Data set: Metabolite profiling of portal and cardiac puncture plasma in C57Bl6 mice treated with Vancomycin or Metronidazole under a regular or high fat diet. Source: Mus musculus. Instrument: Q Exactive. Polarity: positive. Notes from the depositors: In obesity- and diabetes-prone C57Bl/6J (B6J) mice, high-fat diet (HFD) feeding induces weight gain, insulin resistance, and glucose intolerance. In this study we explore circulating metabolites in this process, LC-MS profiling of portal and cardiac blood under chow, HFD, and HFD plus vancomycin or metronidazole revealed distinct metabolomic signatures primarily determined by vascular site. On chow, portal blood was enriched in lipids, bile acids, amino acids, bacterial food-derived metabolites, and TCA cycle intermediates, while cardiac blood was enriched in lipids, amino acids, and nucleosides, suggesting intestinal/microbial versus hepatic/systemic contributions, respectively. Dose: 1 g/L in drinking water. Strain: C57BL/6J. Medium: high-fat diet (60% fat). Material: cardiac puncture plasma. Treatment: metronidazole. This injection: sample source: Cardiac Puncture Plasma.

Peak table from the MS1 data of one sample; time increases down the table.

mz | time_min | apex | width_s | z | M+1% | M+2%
782.598 | 5.56 | 8.1e5 | 5 | 1 | 52 | 19
136.061 | 5.56 | 5.0e5 | 5 | 1 | 8 | -
428.246 | 5.56 | 2.9e5 | 10 | 1 | 24 | -
385.086 | 5.57 | 1.9e6 | 4 | 1 | 17 | 1
267.153 | 5.57 | 5.8e5 | 8 | 1 | 13 | -
85.393 | 5.57 | 2.2e5 | 3 | - | - | -
388.391 | 5.57 | 4.5e5 | 3 | 1 | 31 | -
186.075 | 5.58 | 3.7e5 | 13 | - | - | -
84.945 | 5.58 | 1.7e5 | 3 | - | - | -
750.536 | 5.59 | 2.3e6 | 4 | 1 | 52 | -
341.096 | 5.59 | 2.2e5 | 4 | 1 | 24 | -
754.567 | 5.59 | 1.9e6 | 3 | 1 | 48 | 17
728.553 | 5.60 | 7.4e5 | 3 | 1 | 50 | -
762.499 | 5.60 | 1.9e5 | 4 | 1 | 56 | -
726.537 | 5.60 | 5.9e5 | 3 | 1 | 46 | -
738.500 | 5.60 | 1.8e5 | 3 | 1 | 52 | -
394.321 | 5.60 | 1.7e5 | 3 | 1 | 33 | -
342.370 | 5.61 | 2.4e5 | 3 | - | - | -
332.307 | 5.61 | 2.9e5 | 6 | - | - | -
474.203 | 5.61 | 1.9e5 | 4 | 1 | 26 | -
700.521 | 5.62 | 6.5e5 | 3 | 1 | 43 | -
745.491 | 5.62 | 3.0e5 | 3 | 1 | 42 | -
155.081 | 5.63 | 1.8e5 | 7 | - | - | -
307.163 | 5.63 | 1.7e5 | 3 | 1 | 12 | -
758.598 | 5.63 | 4.1e5 | 4 | 1 | 52 | -
83.060 | 5.64 | 5.9e5 | 1 | - | - | -
276.068 | 5.65 | 1.3e6 | 4 | - | - | -
173.091 | 5.65 | 6.1e5 | 5 | 1 | 10 | -
185.127 | 5.65 | 3.3e5 | 4 | - | - | -
82.726 | 5.65 | 2.9e5 | 3 | - | - | -
82.725 | 5.65 | 1.9e5 | 3 | - | - | -
366.289 | 5.65 | 5.6e5 | 4 | - | - | -
368.286 | 5.65 | 1.9e5 | 3 | 1 | 35 | -
81.017 | 5.66 | 2.4e6 | 4 | - | - | -
730.568 | 5.66 | 1.5e6 | 3 | 1 | 44 | -
348.323 | 5.66 | 2.2e5 | 9 | - | - | -
319.136 | 5.66 | 2.1e5 | 10 | 1 | 16 | -
226.142 | 5.67 | 1.0e6 | 7 | 1 | 14 | -
732.583 | 5.67 | 7.8e5 | 3 | 1 | 39 | 12
714.501 | 5.67 | 2.2e5 | 3 | - | - | -
760.613 | 5.67 | 2.0e5 | 3 | 1 | 53 | -
451.262 | 5.67 | 1.9e5 | 3 | - | - | -
428.186 | 5.68 | 5.2e5 | 4 | 1 | 19 | -
270.313 | 5.69 | 4.8e5 | 4 | 1 | 19 | -
702.537 | 5.69 | 4.0e5 | 3 | 1 | 39 | -
704.552 | 5.69 | 3.0e5 | 3 | 1 | 45 | 14
677.241 | 5.69 | 3.0e5 | 6 | 1 | 37 | -
571.425 | 5.70 | 3.2e5 | 4 | 2 | 68 | -
254.158 | 5.70 | 2.7e5 | 12 | - | - | -
340.355 | 5.72 | 1.6e6 | 5 | 1 | 27 | -
374.339 | 5.74 | 4.2e5 | 4 | 1 | 26 | -
74.096 | 5.74 | 2.4e6 | 28 | - | - | -
361.271 | 5.74 | 3.0e5 | 3 | 1 | 30 | -
468.438 | 5.74 | 5.3e5 | 3 | 1 | 33 | 9
262.178 | 5.75 | 3.5e5 | 7 | - | - | -
157.060 | 5.75 | 9.0e5 | 4 | 1 | 8 | -
256.298 | 5.76 | 2.3e5 | 4 | 1 | 16 | -
141.958 | 5.77 | 1.0e6 | 8 | 1 | 3 | 5
159.968 | 5.77 | 3.1e5 | 8 | - | - | -
125.095 | 5.77 | 1.9e5 | 7 | - | - | -
74.096 | 5.77 | 2.5e6 | 1 | - | - | -
182.984 | 5.77 | 2.5e6 | 8 | 1 | 5 | 15
110.019 | 5.77 | 3.1e5 | 7 | - | - | -
223.987 | 5.77 | 2.4e5 | 65 | - | - | -
98.511 | 5.77 | 2.0e5 | 7 | - | - | -
102.127 | 5.78 | 4.2e5 | 39 | - | - | -
440.407 | 5.79 | 9.3e5 | 3 | 1 | 31 | 5
312.324 | 5.79 | 3.6e5 | 6 | - | - | -
314.339 | 5.79 | 1.8e5 | 4 | 1 | 29 | -
516.191 | 5.79 | 6.4e5 | 5 | - | - | -
346.308 | 5.80 | 1.8e6 | 4 | 1 | 25 | 2
258.107 | 5.80 | 4.8e5 | 4 | 1 | 12 | -
172.955 | 5.80 | 2.0e5 | 7 | - | - | -
173.091 | 5.81 | 1.1e6 | 5 | 1 | 9 | -
112.050 | 5.81 | 5.6e5 | 4 | - | - | -
496.204 | 5.81 | 2.6e5 | 4 | - | - | -
155.081 | 5.81 | 2.5e5 | 5 | - | - | -
615.174 | 5.81 | 2.5e5 | 3 | 1 | 51 | -
286.308 | 5.81 | 2.4e5 | 3 | - | - | -
496.216 | 5.81 | 2.3e5 | 4 | - | - | -
126.054 | 5.81 | 1.8e5 | 57 | - | - | -
343.374 | 5.82 | 2.2e5 | 5 | - | - | -
228.267 | 5.82 | 1.8e6 | 4 | 1 | 17 | -
166.071 | 5.82 | 1.2e6 | 1 | - | - | -
340.391 | 5.83 | 7.2e5 | 3 | 1 | 25 | -
259.200 | 5.83 | 3.0e5 | 5 | 1 | 15 | -
270.314 | 5.83 | 1.8e5 | 4 | 1 | 23 | -
342.370 | 5.83 | 8.8e5 | 5 | - | - | -
593.438 | 5.83 | 3.1e5 | 4 | 2 | 72 | -
388.251 | 5.84 | 1.5e6 | 5 | 1 | 19 | 3
372.241 | 5.84 | 3.8e5 | 3 | 1 | 30 | -
124.086 | 5.85 | 3.4e5 | 10 | - | - | -
358.225 | 5.85 | 2.8e5 | 3 | 1 | 32 | -
122.096 | 5.86 | 3.6e5 | 64 | - | - | -
166.071 | 5.86 | 2.4e6 | 3 | 1 | 6 | -
139.049 | 5.86 | 4.8e5 | 4 | 1 | 6 | -
188.053 | 5.86 | 2.2e5 | 3 | - | - | -
81.017 | 5.86 | 1.9e6 | 7 | - | - | -
603.289 | 5.86 | 2.4e5 | 3 | 1 | 34 | -
472.272 | 5.87 | 6.9e5 | 7 | 1 | 25 | 6
258.277 | 5.87 | 5.9e5 | 3 | 1 | 22 | -
272.256 | 5.87 | 4.6e5 | 3 | 1 | 18 | -
312.360 | 5.88 | 8.2e5 | 3 | 1 | 23 | -
242.282 | 5.88 | 3.2e5 | 3 | 1 | 17 | -
244.077 | 5.88 | 5.4e5 | 5 | 1 | 13 | -
300.287 | 5.88 | 2.2e5 | 4 | 1 | 20 | -
211.043 | 5.88 | 1.7e5 | 6 | - | - | -
186.221 | 5.89 | 4.9e5 | 5 | 1 | 14 | -
200.236 | 5.89 | 1.6e6 | 4 | 1 | 13 | -
318.277 | 5.89 | 4.0e5 | 5 | 1 | 24 | -
328.318 | 5.90 | 2.2e5 | 3 | 1 | 22 | -
169.075 | 5.90 | 2.5e5 | 3 | - | - | -
314.339 | 5.90 | 2.0e5 | 7 | - | - | -
203.051 | 5.90 | 4.1e5 | 4 | - | - | -
342.137 | 5.90 | 3.1e5 | 1 | - | - | -
162.075 | 5.90 | 2.7e5 | 6 | - | - | -
137.045 | 5.90 | 2.2e5 | 1 | - | - | -
102.127 | 5.91 | 5.1e5 | 5 | - | - | -
171.148 | 5.91 | 4.8e5 | 69 | - | - | -
430.386 | 5.91 | 1.9e5 | 3 | 1 | 29 | -
246.093 | 5.91 | 1.8e5 | 4 | - | - | -
245.184 | 5.92 | 9.8e5 | 7 | 1 | 13 | -
226.142 | 5.92 | 1.3e6 | 6 | 1 | 15 | -
348.323 | 5.92 | 6.7e5 | 5 | 1 | 27 | 4
144.981 | 5.93 | 1.9e6 | 7 | - | - | -
570.116 | 5.93 | 1.4e6 | 3 | 1 | 27 | 13
156.076 | 5.93 | 2.2e5 | 5 | - | - | -
186.050 | 5.94 | 5.8e5 | 5 | 1 | 7 | -
323.194 | 5.94 | 4.3e5 | 3 | 1 | 20 | -
284.329 | 5.94 | 7.7e5 | 3 | 1 | 22 | -
200.091 | 5.94 | 1.9e5 | 7 | 1 | 15 | -
230.246 | 5.94 | 1.1e6 | 3 | 1 | 15 | -
216.031 | 5.94 | 8.6e5 | 4 | 1 | 9 | 5
560.324 | 5.94 | 1.8e5 | 6 | - | - | -
615.450 | 5.95 | 3.8e5 | 3 | 2 | 59 | -
331.037 | 5.95 | 3.9e5 | 4 | - | - | -
231.169 | 5.96 | 1.8e6 | 5 | 1 | 12 | -
81.017 | 5.96 | 1.6e6 | 3 | - | - | -
459.200 | 5.96 | 3.1e5 | 3 | 1 | 34 | -
278.246 | 5.97 | 4.8e5 | 3 | 1 | 19 | -
402.355 | 5.97 | 1.8e5 | 4 | 1 | 29 | -
172.205 | 5.98 | 2.6e5 | 3 | - | - | -
474.253 | 5.98 | 2.0e5 | 4 | - | - | -
198.184 | 5.98 | 5.0e5 | 68 | - | - | -
339.204 | 5.99 | 5.5e5 | 3 | - | - | -
460.237 | 5.99 | 2.3e5 | 3 | 1 | 26 | -
314.303 | 5.99 | 2.6e5 | 3 | - | - | -
150.054 | 6.00 | 1.9e5 | 4 | 1 | 15 | -
320.292 | 6.00 | 2.0e5 | 4 | - | - | -
129.065 | 6.01 | 9.1e5 | 4 | 1 | 5 | -
218.047 | 6.01 | 1.2e6 | 4 | - | - | -
509.157 | 6.01 | 7.8e5 | 3 | 1 | 19 | 4
87.055 | 6.01 | 3.4e5 | 25 | - | - | -
330.243 | 6.01 | 1.7e5 | 3 | 1 | 34 | -
81.017 | 6.02 | 1.5e6 | 8 | - | - | -
83.060 | 6.02 | 5.4e5 | 17 | - | - | -
131.162 | 6.02 | 2.1e6 | 1 | - | - | -
282.046 | 6.03 | 2.6e5 | 3 | - | - | -
630.165 | 6.03 | 2.9e5 | 2 | 1 | 34 | -
100.075 | 6.03 | 2.1e5 | 72 | - | - | -
465.811 | 6.04 | 9.2e5 | 3 | - | - | -
467.809 | 6.04 | 8.5e5 | 3 | 1 | 12 | 33
182.189 | 6.04 | 4.1e5 | 3 | 1 | 13 | -
463.813 | 6.04 | 2.8e5 | 3 | - | - | -
459.200 | 6.04 | 2.4e5 | 3 | 1 | 32 | -
328.228 | 6.04 | 1.7e5 | 2 | - | - | -
353.220 | 6.04 | 1.6e6 | 3 | 1 | 26 | 3
163.132 | 6.04 | 6.8e5 | 72 | - | - | -
186.221 | 6.04 | 5.1e5 | 3 | 1 | 17 | -
355.120 | 6.04 | 1.8e5 | 3 | - | - | -
202.215 | 6.05 | 6.5e5 | 3 | 1 | 13 | -
773.154 | 6.05 | 3.8e5 | 3 | 1 | 48 | -
139.020 | 6.05 | 2.0e5 | 3 | - | - | -
409.063 | 6.06 | 8.3e5 | 3 | 1 | 18 | 8
425.037 | 6.06 | 3.8e5 | 3 | 1 | 19 | -
195.148 | 6.06 | 2.2e5 | 4 | - | - | -
306.240 | 6.07 | 2.0e5 | 3 | - | - | -
171.185 | 6.07 | 1.8e5 | 8 | - | - | -
295.285 | 6.07 | 1.9e5 | 4 | - | - | -
231.115 | 6.07 | 7.0e5 | 62 | - | - | -
157.169 | 6.07 | 2.0e5 | 4 | - | - | -
135.101 | 6.08 | 2.5e5 | 67 | - | - | -
285.186 | 6.08 | 2.1e5 | 3 | - | - | -
114.091 | 6.08 | 1.8e5 | 9 | - | - | -
637.463 | 6.08 | 3.0e5 | 4 | 2 | 83 | -
140.070 | 6.08 | 2.1e5 | 3 | - | - | -
420.175 | 6.08 | 1.7e5 | 3 | 1 | 14 | -
391.281 | 6.09 | 2.4e5 | 71 | - | - | -
319.220 | 6.09 | 2.0e5 | 5 | - | - | -
146.979 | 6.09 | 1.5e6 | 16 | - | - | -
183.091 | 6.09 | 2.1e5 | 2 | - | - | -
228.267 | 6.10 | 1.4e6 | 3 | 1 | 16 | -
250.078 | 6.10 | 1.2e6 | 5 | 1 | 10 | -
102.127 | 6.10 | 6.5e5 | 9 | - | - | -
202.052 | 6.10 | 4.3e5 | 4 | - | - | -
130.154 | 6.10 | 3.9e5 | 1 | - | - | -
146.979 | 6.11 | 1.5e6 | 6 | 1 | 6 | -
432.277 | 6.11 | 1.3e6 | 4 | 1 | 22 | 4
430.227 | 6.11 | 7.0e5 | 3 | 1 | 21 | -
300.197 | 6.11 | 2.5e6 | 3 | 1 | 17 | 4
